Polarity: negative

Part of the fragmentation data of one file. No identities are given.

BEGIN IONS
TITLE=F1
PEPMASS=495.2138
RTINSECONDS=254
495.214 100
END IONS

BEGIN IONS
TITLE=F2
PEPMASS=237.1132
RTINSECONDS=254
237.113 100
END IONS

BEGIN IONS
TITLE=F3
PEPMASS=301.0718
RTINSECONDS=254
301.072 100
END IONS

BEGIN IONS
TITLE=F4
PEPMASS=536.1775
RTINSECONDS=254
61.988 100
536.177 9
END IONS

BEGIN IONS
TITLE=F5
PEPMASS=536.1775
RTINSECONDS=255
61.988 100
536.177 11
END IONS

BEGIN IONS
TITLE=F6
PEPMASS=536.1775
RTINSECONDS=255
61.988 100
536.177 12
END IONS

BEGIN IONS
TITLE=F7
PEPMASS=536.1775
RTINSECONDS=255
61.988 100
202.079 17
536.175 11
END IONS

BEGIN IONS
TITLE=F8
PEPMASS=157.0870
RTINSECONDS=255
157.087 100
END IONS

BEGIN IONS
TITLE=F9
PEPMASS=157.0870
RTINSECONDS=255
69.035 19
157.087 100
END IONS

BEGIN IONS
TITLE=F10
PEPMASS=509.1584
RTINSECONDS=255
506.159 8
507.162 2
509.158 100
END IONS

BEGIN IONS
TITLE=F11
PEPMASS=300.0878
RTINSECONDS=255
300.088 100
END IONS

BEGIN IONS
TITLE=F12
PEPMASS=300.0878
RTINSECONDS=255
258.078 77
300.089 100
END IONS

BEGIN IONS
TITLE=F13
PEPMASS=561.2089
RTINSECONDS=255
561.209 100
END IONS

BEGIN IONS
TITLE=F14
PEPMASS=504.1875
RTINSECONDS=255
61.988 100
202.079 5
504.187 4
END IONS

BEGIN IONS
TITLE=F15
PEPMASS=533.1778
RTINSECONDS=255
61.988 100
202.079 6
533.178 71
END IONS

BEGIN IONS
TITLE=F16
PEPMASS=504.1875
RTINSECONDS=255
61.988 100
202.079 6
504.190 5
END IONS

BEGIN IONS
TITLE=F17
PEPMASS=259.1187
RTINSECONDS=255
259.119 100
END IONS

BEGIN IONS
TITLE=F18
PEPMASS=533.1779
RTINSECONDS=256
61.988 100
202.079 5
533.178 5
END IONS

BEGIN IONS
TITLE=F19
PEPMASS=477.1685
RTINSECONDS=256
477.168 100
END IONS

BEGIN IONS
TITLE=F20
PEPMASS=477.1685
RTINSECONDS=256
175.027 100
189.092 33
202.079 45
441.192 33
477.169 50
END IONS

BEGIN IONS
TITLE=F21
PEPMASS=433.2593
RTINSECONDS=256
433.259 100
END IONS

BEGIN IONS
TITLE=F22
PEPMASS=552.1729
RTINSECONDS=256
552.172 100
END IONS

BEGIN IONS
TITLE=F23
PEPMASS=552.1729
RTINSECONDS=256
61.988 100
202.079 5
END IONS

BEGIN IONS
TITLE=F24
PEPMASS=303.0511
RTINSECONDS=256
303.051 100
END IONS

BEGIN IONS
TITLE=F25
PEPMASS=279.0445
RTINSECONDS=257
279.044 100
END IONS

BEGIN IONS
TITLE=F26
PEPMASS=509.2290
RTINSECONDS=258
509.229 100
END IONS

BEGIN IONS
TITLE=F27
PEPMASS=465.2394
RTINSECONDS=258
465.239 100
END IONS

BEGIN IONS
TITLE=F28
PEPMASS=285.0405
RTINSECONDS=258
202.079 5
285.041 100
END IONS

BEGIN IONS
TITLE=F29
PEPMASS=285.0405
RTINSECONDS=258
285.041 100
END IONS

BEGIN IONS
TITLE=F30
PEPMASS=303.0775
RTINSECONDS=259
303.078 100
END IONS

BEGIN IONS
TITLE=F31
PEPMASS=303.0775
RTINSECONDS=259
259.062 14
276.067 100
END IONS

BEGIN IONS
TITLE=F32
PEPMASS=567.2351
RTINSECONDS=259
567.235 100
END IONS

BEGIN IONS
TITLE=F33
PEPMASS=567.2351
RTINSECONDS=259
175.028 100
176.035 70
202.079 30
488.209 23
END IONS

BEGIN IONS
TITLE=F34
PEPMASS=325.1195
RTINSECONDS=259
325.120 100
END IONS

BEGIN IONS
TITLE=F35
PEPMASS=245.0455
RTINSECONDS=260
118.981 10
245.046 100
END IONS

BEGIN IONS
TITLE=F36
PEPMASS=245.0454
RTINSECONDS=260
217.051 7
245.046 100
END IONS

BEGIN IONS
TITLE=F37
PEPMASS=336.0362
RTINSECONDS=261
202.079 9
273.041 100
END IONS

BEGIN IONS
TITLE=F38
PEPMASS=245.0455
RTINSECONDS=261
245.046 100
END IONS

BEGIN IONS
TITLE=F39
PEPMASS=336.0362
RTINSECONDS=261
202.079 17
273.041 100
END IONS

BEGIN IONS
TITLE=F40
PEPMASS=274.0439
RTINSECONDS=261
273.041 100
274.044 15
END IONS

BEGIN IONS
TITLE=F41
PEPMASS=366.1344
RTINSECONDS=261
366.134 100
END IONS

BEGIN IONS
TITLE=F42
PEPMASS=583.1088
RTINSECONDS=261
583.109 100
END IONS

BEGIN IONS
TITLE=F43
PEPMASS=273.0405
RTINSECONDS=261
273.041 100
END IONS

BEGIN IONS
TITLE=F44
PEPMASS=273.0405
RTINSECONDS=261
202.079 11
273.041 100
END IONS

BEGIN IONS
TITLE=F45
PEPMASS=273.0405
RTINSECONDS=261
202.079 6
273.041 100
END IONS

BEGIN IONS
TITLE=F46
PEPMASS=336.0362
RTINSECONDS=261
202.079 8
273.041 100
END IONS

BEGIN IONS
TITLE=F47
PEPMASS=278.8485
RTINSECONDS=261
278.849 100
END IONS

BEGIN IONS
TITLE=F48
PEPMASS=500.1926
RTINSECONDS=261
500.193 100
END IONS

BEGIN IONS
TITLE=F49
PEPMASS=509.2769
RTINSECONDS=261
509.277 100
END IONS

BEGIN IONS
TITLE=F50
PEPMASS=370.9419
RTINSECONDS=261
370.942 100
END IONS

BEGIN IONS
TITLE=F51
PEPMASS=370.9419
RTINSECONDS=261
126.905 38
202.079 3
370.942 100
END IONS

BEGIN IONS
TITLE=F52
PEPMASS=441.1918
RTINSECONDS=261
423.181 45
441.192 100
END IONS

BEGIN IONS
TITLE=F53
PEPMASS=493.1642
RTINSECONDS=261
490.164 100
491.167 31
493.164 10
END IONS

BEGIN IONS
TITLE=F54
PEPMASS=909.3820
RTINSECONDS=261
909.382 100
END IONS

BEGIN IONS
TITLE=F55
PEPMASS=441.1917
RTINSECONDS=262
423.181 43
441.192 100
END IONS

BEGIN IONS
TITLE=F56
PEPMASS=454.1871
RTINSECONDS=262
454.187 100
END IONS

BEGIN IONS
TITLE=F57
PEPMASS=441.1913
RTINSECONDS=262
441.191 100
END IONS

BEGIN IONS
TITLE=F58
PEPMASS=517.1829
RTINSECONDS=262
500.193 10
501.196 3
504.187 5
505.191 1
517.183 100
END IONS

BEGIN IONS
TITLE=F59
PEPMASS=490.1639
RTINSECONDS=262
490.164 100
END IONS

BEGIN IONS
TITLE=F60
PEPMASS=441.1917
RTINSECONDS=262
423.181 43
441.192 100
END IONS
